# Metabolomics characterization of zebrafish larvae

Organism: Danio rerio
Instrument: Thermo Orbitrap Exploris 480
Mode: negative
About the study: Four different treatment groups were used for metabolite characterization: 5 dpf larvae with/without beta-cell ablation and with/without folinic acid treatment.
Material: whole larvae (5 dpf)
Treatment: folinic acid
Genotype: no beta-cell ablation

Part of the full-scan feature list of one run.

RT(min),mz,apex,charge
2.86,415.140,5.6e4,-
2.86,535.197,5.6e4,-
2.86,274.112,5.1e4,-
2.87,284.944,5.8e5,-
2.87,282.946,5.8e5,-
2.87,514.284,5.8e5,1
2.87,206.082,5.5e5,-
2.87,760.513,3.1e5,1
2.87,113.024,2.8e5,-
2.87,276.074,2.8e5,-
2.87,595.385,2.4e5,1
2.87,375.143,2.2e5,-
2.87,75.009,1.9e5,-
2.87,301.636,1.9e5,-
2.87,204.104,1.7e5,-
2.87,319.176,1.6e5,-
2.87,220.065,1.5e5,-
2.87,103.004,1.5e5,-
2.87,327.233,1.5e5,-
2.87,202.108,1.4e5,-
2.87,554.289,1.4e5,-
2.87,187.098,1.3e5,-
2.87,403.140,1.2e5,-
2.87,162.023,1.2e5,-
2.87,313.119,1.2e5,-
2.87,310.133,1.2e5,-
2.87,417.213,1.1e5,-
2.87,167.035,1.0e5,-
2.87,177.063,8.7e4,-
2.87,77.015,8.2e4,-
2.87,239.093,8.1e4,-
2.87,838.552,8.0e4,-
2.87,389.182,7.8e4,-
2.87,433.245,7.1e4,-
2.87,417.156,6.8e4,-
2.87,259.119,6.2e4,-
2.87,193.100,6.2e4,-
2.87,189.113,5.3e4,-
2.88,568.268,5.8e5,1
2.88,493.244,4.9e5,1
2.88,85.030,4.8e5,-
2.88,308.117,4.2e5,-
2.88,489.180,4.0e5,1
2.88,211.098,3.1e5,-
2.88,163.025,2.0e5,-
2.88,344.157,1.8e5,-
2.88,266.015,1.7e5,-
2.88,257.049,1.7e5,-
2.88,578.346,1.3e5,-
2.88,177.040,1.3e5,-
2.88,171.066,1.2e5,-
2.88,345.165,1.2e5,-
2.88,299.621,1.1e5,-
2.88,441.213,1.1e5,-
2.88,290.644,1.0e5,-
2.88,307.031,1.0e5,-
2.88,526.258,9.7e4,-
2.88,485.239,8.9e4,-
2.88,538.313,7.6e4,-
2.88,480.273,6.2e4,-
2.88,180.034,6.1e4,-
2.88,379.999,5.8e4,-
2.88,304.122,5.7e4,-
2.88,232.028,5.7e4,-
2.89,643.289,4.9e5,1
2.89,607.349,4.5e5,1
2.89,599.320,4.4e5,1
2.89,586.314,3.1e5,1
2.89,446.139,3.0e5,-
2.89,352.155,3.0e5,2
2.89,475.164,3.0e5,-
2.89,487.082,2.9e5,-
2.89,356.098,2.9e5,-
2.89,611.379,2.8e5,1
2.89,563.347,2.8e5,-
2.89,571.289,2.7e5,1
2.89,540.331,2.5e5,1
2.89,564.329,2.5e5,1
2.89,459.098,2.4e5,-
2.89,206.046,2.3e5,-
2.89,459.141,2.2e5,-
2.89,261.134,2.2e5,-
2.89,632.347,2.2e5,1
2.89,597.305,2.1e5,-
2.89,522.284,2.0e5,-
2.89,160.025,2.0e5,-
2.89,306.055,1.9e5,-
2.89,595.289,1.9e5,1
2.89,403.197,1.8e5,-
2.89,283.636,1.8e5,-
2.89,535.316,1.5e5,-
2.89,554.346,1.5e5,-
2.89,452.278,1.4e5,-
2.89,566.346,1.4e5,-
2.89,276.628,1.4e5,-
2.89,277.122,1.2e5,-
2.89,585.330,1.2e5,-
2.89,333.175,1.2e5,-
2.89,443.092,1.1e5,-
2.89,215.050,1.1e5,-
2.89,741.902,1.0e5,-
2.89,212.039,9.6e4,-
2.89,397.114,9.0e4,-
2.89,476.278,8.7e4,-
2.89,543.244,8.3e4,-
2.89,670.373,7.5e4,-
2.89,137.024,7.4e4,-
2.89,279.233,7.0e4,-
2.91,287.143,5.4e5,1
2.91,461.114,5.2e5,1
2.91,591.318,1.7e5,-
2.91,605.333,1.4e5,1
2.91,745.384,1.0e5,-
2.91,407.218,9.8e4,-
2.91,158.082,9.3e4,-
2.91,881.517,4.9e4,-
2.92,386.146,3.2e5,1
2.92,481.246,1.7e5,2
2.92,720.897,8.0e4,-
2.92,467.231,7.9e4,-
2.93,134.061,2.8e5,-
2.93,109.986,1.2e5,-
2.93,106.986,6.5e4,-
2.93,505.183,6.3e4,-
2.94,362.101,3.4e5,-
2.94,480.740,5.7e4,-
2.95,364.098,1.1e5,-
2.95,357.109,9.9e4,1
2.95,321.046,7.1e4,-
2.96,95.025,3.6e5,-
2.96,278.090,2.4e5,1
2.96,343.206,1.5e5,-
2.96,230.071,7.9e4,-
2.96,99.009,7.6e4,-
2.96,184.036,6.2e4,-
2.96,344.040,5.6e4,-
2.96,179.049,5.3e4,-
2.96,140.046,5.0e4,-
2.97,861.549,2.3e5,-
2.97,96.970,1.6e5,-
2.97,214.028,1.0e5,-
2.97,200.129,6.2e4,-
2.97,216.024,5.9e4,-
2.99,178.040,9.7e4,-
2.99,277.976,7.0e4,-
3.00,178.061,8.2e4,-
3.01,332.045,4.5e5,1
3.01,172.098,1.9e5,-
3.01,270.008,8.2e4,-
3.01,286.003,8.0e4,-
3.01,302.034,6.5e4,-
3.01,238.870,6.0e4,-
3.01,180.058,5.9e4,-
3.02,170.021,5.3e5,-
3.02,87.009,3.6e5,-
3.02,744.518,2.7e5,1
3.02,194.906,2.0e5,-
3.02,87.045,1.9e5,-
3.02,246.038,1.7e5,-
3.02,232.925,1.5e5,-
3.02,236.953,1.1e5,-
3.02,100.934,1.1e5,-
3.02,181.122,1.1e5,-
3.02,848.544,1.1e5,1
3.02,786.529,9.6e4,1
3.02,178.041,8.1e4,-
3.02,310.902,5.6e4,-
3.02,202.066,5.0e4,-
3.03,240.871,6.5e4,-
3.04,272.883,5.8e4,-
3.04,275.104,5.2e4,-
3.04,234.872,4.9e4,-
3.06,159.066,5.9e4,-
3.06,248.096,5.2e4,-
3.07,117.056,3.3e5,-
3.09,85.030,3.5e5,-
3.09,277.156,2.3e5,1
3.09,302.945,5.0e4,-
3.10,215.020,3.6e5,-
3.10,273.128,3.2e5,1
3.10,389.055,2.2e5,-
3.10,224.060,2.0e5,-
3.10,186.031,1.9e5,-
3.10,144.923,7.6e4,-
3.10,371.044,7.0e4,-
3.11,284.934,8.0e4,-
3.14,371.026,5.1e4,-
3.15,94.981,2.4e5,-
3.15,313.079,1.3e5,-
3.15,117.929,1.1e5,-
3.15,229.029,8.5e4,-
3.15,305.052,5.6e4,-
3.16,87.009,4.3e5,-
3.16,164.035,1.6e5,-
3.17,802.671,5.3e4,-
3.18,117.056,4.4e5,-
3.18,117.046,2.0e5,-
3.19,862.558,2.0e5,-
3.19,280.086,9.3e4,-
3.19,308.062,8.3e4,-
3.19,165.041,6.2e4,-
3.19,196.994,5.2e4,-
3.23,99.009,1.8e5,-
3.23,218.963,5.2e4,-
3.24,137.986,8.1e4,-
3.26,170.997,4.2e5,-
3.26,119.017,5.3e4,-
3.27,299.008,3.2e5,1
3.27,190.055,2.0e5,-
3.27,313.024,7.4e4,-
3.27,173.082,6.4e4,-
3.30,280.997,1.3e5,-
3.31,85.030,4.3e5,-
3.32,141.019,3.3e5,-
3.32,248.005,8.7e4,-
3.33,117.056,5.7e5,1
3.34,320.956,1.5e5,-
3.34,114.936,9.2e4,-
3.34,160.935,7.8e4,-
3.34,830.611,7.0e4,-
3.34,146.908,6.0e4,-
3.34,134.036,5.3e4,-
3.35,132.047,2.3e5,-
3.35,280.031,1.9e5,1
3.35,331.035,1.9e5,-
3.35,106.041,1.9e5,-
3.35,298.042,1.2e5,-
3.35,421.081,1.1e5,-
3.35,179.038,9.7e4,-
3.35,775.549,9.4e4,1
3.35,228.945,7.6e4,-
3.35,403.070,7.5e4,-
3.35,248.060,7.0e4,-
3.35,348.076,6.5e4,-
3.35,864.569,6.5e4,-
3.35,166.014,5.2e4,-
3.35,335.098,4.9e4,-
3.37,321.083,7.3e4,-
3.38,318.940,5.8e4,-
3.40,90.019,4.1e5,-
3.41,150.020,5.3e4,-
3.42,105.038,6.5e4,-
3.43,104.025,2.6e5,-
3.43,352.013,1.1e5,1
3.43,165.023,1.1e5,-
3.43,323.019,6.8e4,-
3.45,609.331,3.8e5,1
3.45,788.545,3.2e5,1
3.45,612.330,2.7e5,1
3.45,251.059,2.5e5,-
3.45,311.296,1.9e5,1
3.45,199.025,1.7e5,-
3.45,863.564,1.7e5,-
3.45,829.607,1.6e5,-
3.45,104.043,1.5e5,-
3.45,566.346,1.4e5,1
3.45,260.041,9.2e4,-
3.45,832.607,8.5e4,-
3.45,470.130,7.3e4,-
3.45,408.093,4.9e4,-
3.46,141.019,3.2e5,-
3.47,172.958,2.7e5,-
3.47,197.032,1.1e5,-
3.48,218.039,1.2e5,-
3.49,88.004,4.2e5,-
3.50,153.869,1.1e5,-
3.53,286.912,1.3e5,-
3.55,141.019,3.7e5,-
3.55,85.029,3.5e5,-
3.55,221.030,2.5e5,-
3.55,214.028,1.8e5,-
3.55,580.361,1.2e5,-
3.55,626.346,1.1e5,-
3.55,438.104,8.4e4,-
3.55,270.008,8.1e4,-
3.55,216.024,5.8e4,-
3.55,149.046,5.8e4,-
3.55,188.050,5.3e4,-
3.55,867.529,5.2e4,-
3.56,79.030,4.0e5,-
3.56,94.925,2.5e5,-
3.56,132.954,1.3e5,-
3.56,268.023,1.0e5,-
3.58,824.578,9.0e4,-
3.58,252.105,5.2e4,-
3.58,146.035,5.1e4,-
3.59,191.020,5.6e5,-
3.59,211.061,5.3e5,-
3.59,273.020,4.6e5,1
3.59,563.347,3.3e5,-
3.59,171.832,1.5e5,-
3.59,175.001,1.3e5,-
3.59,236.981,9.8e4,-
3.59,71.014,9.0e4,-
3.59,344.907,8.9e4,-
3.59,158.871,7.9e4,-
3.59,371.104,7.2e4,-
3.59,355.091,6.1e4,-
3.59,95.014,5.8e4,-
3.59,782.476,5.7e4,-
3.59,354.876,5.5e4,-
3.59,160.868,5.5e4,-
3.59,341.908,5.3e4,-
3.59,606.311,4.8e4,-
3.61,99.009,5.7e5,-
3.61,92.928,5.5e5,-
3.61,79.030,4.6e5,-
3.61,220.986,3.6e5,-
3.61,169.834,3.5e5,-
3.61,141.019,3.2e5,-
3.61,94.925,3.1e5,-
3.61,167.837,2.7e5,-
3.61,269.007,2.5e5,-
3.61,95.025,2.4e5,-
3.61,129.019,2.3e5,-
3.61,97.030,2.1e5,-
3.61,117.019,1.7e5,-
3.61,377.084,1.7e5,-
3.61,218.970,1.5e5,-
3.61,137.892,1.3e5,-
3.61,222.983,1.1e5,-
3.61,315.075,8.8e4,-
3.61,295.052,7.5e4,-
3.61,222.063,6.4e4,-
3.61,250.996,6.4e4,-
3.61,157.014,5.2e4,-
3.61,340.077,4.9e4,-
3.62,201.004,1.9e5,-
3.62,293.055,1.9e5,-
3.62,342.906,6.3e4,-
3.62,279.039,5.9e4,-
3.63,85.030,3.4e5,-
3.63,215.129,2.4e5,-
3.63,822.578,1.7e5,-
3.63,332.059,1.1e5,-
3.63,275.036,6.2e4,-
3.63,582.333,5.1e4,-
3.64,108.902,5.1e4,-
3.64,373.307,5.0e4,-
3.65,160.038,8.1e4,-
3.66,240.000,2.5e5,1
3.66,117.046,1.9e5,-
3.66,860.500,1.7e5,1
3.66,576.286,1.6e5,-
3.66,374.301,9.9e4,-
3.66,823.582,8.8e4,-
3.66,96.922,7.0e4,-
3.66,591.378,6.7e4,-
3.67,584.349,4.1e5,1
3.67,558.312,3.9e5,1
3.67,372.304,2.5e5,-
3.67,564.351,8.7e4,-
3.67,450.299,7.4e4,-
3.68,271.004,8.5e4,-
3.70,464.315,1.4e5,-
3.70,526.292,5.8e4,-
3.70,279.004,5.6e4,-
3.70,118.016,5.1e4,-
3.73,178.859,1.3e5,-
3.74,554.302,4.1e5,1
3.74,524.278,4.1e5,1
3.74,174.861,1.3e5,-
3.74,182.857,6.7e4,-
3.74,279.057,6.4e4,-
3.74,179.860,6.4e4,-
3.75,544.318,3.5e5,-
3.75,88.004,3.5e5,-
3.75,183.007,3.2e5,-
3.75,173.004,3.1e5,-
3.75,241.030,2.5e5,-
3.75,565.362,2.2e5,-
3.75,358.017,2.0e5,-
3.75,546.316,1.4e5,-
3.75,612.380,1.2e5,1
3.75,277.007,1.0e5,-
3.75,542.302,7.2e4,-
3.75,314.066,6.9e4,-
3.75,582.377,6.4e4,-
3.75,163.040,6.3e4,-
3.76,130.957,3.4e5,-
3.76,72.943,1.4e5,-
3.77,132.868,5.2e5,-
3.77,135.895,4.3e5,-
3.77,134.865,3.9e5,-
3.77,123.902,3.8e5,-
3.77,136.863,1.5e5,-
3.77,202.091,5.5e4,-
3.77,100.012,5.1e4,-
3.79,568.362,9.1e4,-
3.79,87.973,5.6e4,-
3.80,540.331,1.9e5,1
3.80,140.976,1.3e5,-
3.80,659.057,1.1e5,-
3.80,545.321,9.0e4,-
3.80,193.979,8.6e4,-
3.80,492.346,7.9e4,-
3.80,197.973,7.4e4,-
3.80,566.367,5.8e4,-
3.80,562.336,5.3e4,-
3.80,539.337,5.3e4,-
